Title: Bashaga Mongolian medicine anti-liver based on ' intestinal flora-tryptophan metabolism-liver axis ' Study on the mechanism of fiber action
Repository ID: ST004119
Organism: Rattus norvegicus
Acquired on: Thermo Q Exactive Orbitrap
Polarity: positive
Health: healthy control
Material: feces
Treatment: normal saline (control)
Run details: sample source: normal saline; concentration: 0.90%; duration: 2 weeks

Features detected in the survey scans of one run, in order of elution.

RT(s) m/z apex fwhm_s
128 128.071 1.1e6 9
128 188.092 1.1e6 9
128 146.154 1.0e6 9
128 258.109 1.0e6 9
128 315.155 9.9e5 13
128 285.145 9.9e5 9
128 154.050 9.7e5 9
128 262.129 9.4e5 11
128 234.134 9.1e5 11
128 154.087 8.1e5 9
128 233.113 8.1e5 9
128 160.097 8.1e5 9
128 146.093 8.0e5 9
128 244.093 7.6e5 9
128 173.092 7.0e5 11
128 206.103 6.8e5 11
128 288.144 6.6e5 15
128 157.097 6.5e5 9
128 176.092 6.5e5 9
128 336.166 6.2e5 13
128 220.118 5.9e5 11
128 245.077 5.7e5 8
128 170.081 5.6e5 17
128 209.056 5.6e5 8
128 222.088 5.5e5 13
128 245.150 5.4e5 11
128 216.123 5.4e5 17
128 248.150 5.2e5 11
128 305.135 5.2e5 9
128 322.150 4.9e5 17
128 371.182 4.9e5 8
128 203.103 4.3e5 9
128 155.034 4.3e5 11
128 289.140 4.2e5 11
128 159.113 4.2e5 11
128 236.150 4.0e5 9
128 213.124 4.0e5 6
128 306.155 3.9e5 11
128 182.081 3.9e5 11
128 201.087 3.9e5 11
128 196.061 3.8e5 11
128 199.119 3.8e5 11
128 232.118 3.7e5 11
128 210.076 3.7e5 9
128 301.151 3.7e5 9
128 231.614 3.4e5 9
128 201.124 3.3e5 11
128 192.123 3.3e5 11
128 442.105 3.0e5 8
128 455.048 2.9e5 11
128 180.077 2.9e5 9
128 291.155 2.8e5 15
128 325.113 2.7e5 13
128 256.129 2.7e5 9
128 345.166 2.6e5 11
128 273.145 2.6e5 9
128 115.051 2.5e5 11
128 155.045 2.4e5 8
128 229.119 2.4e5 11
128 160.061 2.4e5 9
128 320.145 2.4e5 13
128 275.124 2.3e5 9
128 259.129 2.3e5 9
128 123.092 2.2e5 13
128 276.156 2.2e5 11
128 150.078 2.1e5 11
128 203.996 2.1e5 11
128 274.140 2.0e5 9
128 241.119 2.0e5 9
128 306.130 2.0e5 11
128 310.150 2.0e5 13
128 115.076 1.9e5 45
128 239.139 1.9e5 15
128 114.067 1.8e5 11
128 153.103 1.7e5 11
128 291.119 1.6e5 9
128 497.148 1.6e5 13
128 209.129 1.4e5 13
128 258.145 1.3e5 15
128 721.148 1.2e5 13
128 308.145 1.2e5 13
128 251.022 1.2e5 19
128 273.120 1.2e5 9
128 271.129 1.2e5 15
128 501.054 1.2e5 8
128 305.145 1.1e5 13
131 225.991 1.5e6 11
131 230.970 1.4e6 8
131 202.975 1.4e6 8
131 156.102 1.2e6 11
131 307.150 8.1e5 13
131 296.099 5.2e5 13
131 207.981 5.1e5 9
131 241.130 4.3e5 11
131 253.986 3.7e5 9
131 245.113 2.8e5 17
131 183.113 2.5e5 13
131 261.145 1.8e5 11
131 263.160 1.6e5 8
131 437.127 1.3e5 13
131 176.071 1.3e5 11
131 214.108 1.2e5 21
131 442.193 1.1e5 17
133 154.061 7.4e5 11
133 212.103 3.7e5 15
133 282.119 2.7e5 11
133 523.132 1.9e5 9
133 164.046 1.4e5 6
133 226.975 1.4e5 19
135 277.140 1.6e6 13
135 104.053 1.6e6 11
135 183.081 3.1e5 52
135 249.983 2.3e5 9
135 102.056 1.9e5 11
135 305.154 1.4e5 17
135 189.160 1.4e5 9
137 121.040 1.8e6 9
137 336.156 1.3e6 19
137 143.959 1.0e6 15
137 150.055 9.9e5 21
137 142.967 8.1e5 62
137 168.113 7.6e5 13
137 140.952 7.2e5 98
137 131.930 7.1e5 50
137 158.949 4.3e5 11
137 115.965 4.1e5 19
137 134.045 4.1e5 11
137 287.889 3.8e5 11
137 186.957 3.1e5 79
137 125.037 3.1e5 9
137 176.056 2.9e5 11
137 227.012 2.6e5 9
137 102.092 2.6e5 45
137 158.045 2.5e5 9
137 259.895 2.4e5 48
137 141.953 2.4e5 19
137 145.061 2.3e5 15
137 127.051 2.2e5 17
137 298.104 2.1e5 11
137 202.951 2.0e5 37
137 210.088 1.9e5 15
137 109.077 1.9e5 11
137 314.110 1.5e5 9
137 242.892 1.4e5 11
137 144.113 1.4e5 7
137 125.096 9.1e4 34
139 171.149 1.4e6 19
139 172.978 7.5e5 15
139 172.957 2.6e5 26
139 199.976 2.2e5 45
139 274.104 1.6e5 15
139 305.900 1.6e5 11
139 156.966 1.5e5 37
139 112.967 1.5e5 22
139 331.916 1.2e5 24
139 141.983 1.1e5 26
139 135.044 9.7e4 13
141 155.975 1.5e6 15
141 145.134 1.0e6 13
141 173.985 4.3e5 11
141 303.884 1.2e5 9
141 253.881 9.4e4 9
144 455.189 3.4e5 9
146 134.060 1.6e6 8
146 426.198 1.3e6 8
146 491.248 1.2e6 8
146 158.118 1.1e6 10
146 140.107 1.0e6 11
146 393.286 9.3e5 6
146 231.098 7.7e5 15
146 280.176 7.6e5 26
146 206.139 5.5e5 19
146 186.113 5.3e5 19
146 128.107 3.6e5 17
148 166.073 1.8e6 8
148 274.140 1.8e6 13
148 227.103 1.8e6 10
148 190.108 1.6e6 8
148 217.119 1.6e6 10
148 297.145 1.5e6 19
148 289.140 1.5e6 10
148 187.108 1.5e6 8
148 213.124 1.5e6 15
148 215.103 1.4e6 10
148 273.145 1.4e6 15
148 304.151 1.4e6 13
148 126.055 1.3e6 13
148 283.129 1.2e6 23
148 274.093 1.2e6 8
148 186.124 1.1e6 6
148 270.098 1.1e6 10
148 202.144 1.1e6 19
148 248.125 1.1e6 8
148 257.150 1.1e6 15
148 256.118 1.1e6 8
148 218.085 1.1e6 8
148 171.113 1.0e6 13
148 303.119 1.0e6 10
148 269.161 1.0e6 8
148 226.071 9.9e5 8
148 245.114 9.9e5 10
148 188.128 9.7e5 30
148 231.134 9.4e5 10
148 288.156 9.1e5 10
148 282.134 9.0e5 19
148 214.144 8.3e5 10
148 238.071 8.1e5 8
148 114.056 8.1e5 8
148 200.128 8.0e5 10
148 302.135 8.0e5 10
148 266.089 8.0e5 8
148 305.135 7.9e5 15
148 156.077 7.8e5 23
148 199.108 7.8e5 19
148 202.119 7.7e5 8
148 254.114 7.6e5 10
148 286.140 7.5e5 17
148 371.182 7.3e5 13
148 143.118 7.3e5 8
148 342.167 7.2e5 17
148 284.099 7.1e5 10
148 155.034 7.1e5 13
148 169.098 7.0e5 28
148 264.135 6.9e5 21
148 318.155 6.9e5 8
148 127.039 6.8e5 25
148 291.138 6.7e5 8
148 181.098 6.6e5 15
148 320.146 6.6e5 6
148 174.076 6.5e5 10
148 250.165 6.4e5 8
148 271.140 6.4e5 8
148 232.118 6.2e5 10
148 140.034 6.2e5 13
148 316.151 5.9e5 13
148 228.098 5.8e5 17
148 303.156 5.6e5 19
148 218.103 5.5e5 15
148 147.113 5.5e5 17
148 232.101 5.4e5 8
148 126.092 5.4e5 21
148 185.129 5.3e5 32
148 234.098 5.2e5 15
148 175.119 5.1e5 8
148 123.056 5.1e5 6
148 124.076 5.0e5 10
148 268.130 4.7e5 15
148 258.145 4.7e5 21
148 224.140 4.7e5 13
148 258.096 4.7e5 8
148 187.145 4.6e5 32
148 327.156 4.6e5 30
148 373.197 4.5e5 17
148 175.108 4.5e5 10
148 262.140 4.4e5 10
148 317.171 4.2e5 17
148 197.093 4.2e5 19
148 334.161 4.1e5 19
148 361.172 4.0e5 13
148 112.040 3.8e5 6
148 301.151 3.8e5 13
148 201.087 3.8e5 6
148 266.150 3.8e5 27
148 110.061 3.7e5 15
148 387.176 3.5e5 8
148 333.166 3.4e5 13
148 157.098 3.3e5 13
148 359.182 3.3e5 13
148 336.166 3.2e5 6
148 145.050 3.2e5 6
148 126.067 3.2e5 6
148 306.155 3.1e5 6
148 115.039 3.1e5 8
148 125.071 3.0e5 10
148 255.145 3.0e5 13
148 159.113 2.5e5 17
150 291.155 1.6e6 10
150 119.050 1.4e6 8
150 244.129 1.2e6 15
150 190.071 1.1e6 10
150 144.066 1.1e6 21
150 300.145 1.0e6 10
150 201.124 7.1e5 23
150 128.071 6.6e5 23
150 315.155 6.4e5 15
150 226.119 6.2e5 25
150 276.156 5.5e5 13
150 287.160 5.5e5 21
150 172.061 4.4e5 10
150 114.067 4.1e5 19
150 300.120 4.0e5 13
150 298.140 3.8e5 27
150 246.124 3.8e5 28
150 148.061 3.7e5 17
150 236.104 3.6e5 25
150 315.166 3.5e5 8
150 276.145 3.4e5 13
150 319.151 3.3e5 17
150 122.060 3.2e5 104
150 317.135 3.1e5 8
150 288.119 3.0e5 10
150 255.098 3.0e5 17
150 331.151 2.5e5 15
150 153.055 2.3e5 23
152 260.197 1.8e6 10
152 227.139 1.7e6 17
152 294.119 1.7e6 10
152 172.108 1.7e6 15
152 246.145 1.6e6 23
152 224.129 1.5e6 8
152 212.103 1.5e6 10
152 190.144 1.4e6 10
152 221.129 1.3e6 10
152 288.203 1.2e6 10
152 262.111 1.1e6 8
152 298.176 1.1e6 13
152 256.130 1.1e6 15
152 218.139 1.1e6 27
152 167.118 1.0e6 10
152 137.108 9.1e5 10
152 313.176 8.9e5 25
152 300.192 8.5e5 8
152 287.124 8.1e5 17
152 185.092 7.6e5 13
152 204.124 7.4e5 21
152 242.114 7.4e5 23
152 271.129 6.4e5 19
152 270.134 6.1e5 23
152 244.202 6.0e5 8
152 182.118 5.8e5 17
152 314.171 5.6e5 30
152 256.082 5.3e5 13
152 303.167 4.9e5 10
152 206.085 4.8e5 11
152 309.145 4.7e5 28
152 278.160 4.4e5 10
152 316.102 4.1e5 19
152 254.187 4.1e5 13
152 129.103 4.0e5 17
152 233.114 3.7e5 10
152 118.087 3.6e5 25
152 121.065 3.6e5 23
152 317.219 2.6e5 8
154 229.119 1.5e6 13
154 214.119 1.3e6 17
154 148.040 1.2e6 15
154 285.145 1.0e6 21
154 160.097 1.0e6 6
154 194.082 9.9e5 11
154 242.102 9.6e5 23
154 253.082 9.5e5 13
154 198.077 9.1e5 17
154 211.108 8.8e5 21
154 342.155 8.1e5 15
154 142.087 8.1e5 15
154 241.119 7.9e5 21
154 216.135 7.6e5 11
154 210.077 7.3e5 15
154 257.114 6.8e5 21
154 312.145 6.2e5 19
154 284.161 5.7e5 23
154 296.161 5.5e5 25
154 240.134 5.2e5 15
154 300.156 5.1e5 25
154 282.145 5.0e5 23
154 369.166 4.7e5 15
154 312.156 4.7e5 27
154 299.125 4.5e5 23
154 375.188 4.4e5 25
154 168.102 4.4e5 19
154 328.151 4.1e5 15
154 317.183 4.1e5 19
154 330.166 4.0e5 19
154 320.182 3.8e5 19
154 301.140 3.7e5 25
154 193.098 3.7e5 13
154 357.166 3.0e5 23
154 195.077 2.9e5 11
154 329.135 2.5e5 8
154 354.166 2.5e5 15
154 298.129 2.3e5 15
156 245.150 1.6e6 19
156 184.109 8.5e5 8
156 269.114 7.6e5 13
156 260.150 7.3e5 13
156 318.166 7.1e5 19
156 275.124 6.8e5 11
156 310.177 6.7e5 21
156 239.103 6.6e5 19
156 183.113 6.5e5 17
156 354.203 5.7e5 32
156 348.177 4.4e5 21
156 353.171 4.1e5 19
156 169.061 3.9e5 19
156 153.066 3.3e5 17
156 159.077 3.2e5 15
156 206.093 3.2e5 17
156 326.160 3.2e5 19
156 114.128 3.1e5 11
156 347.146 3.0e5 21
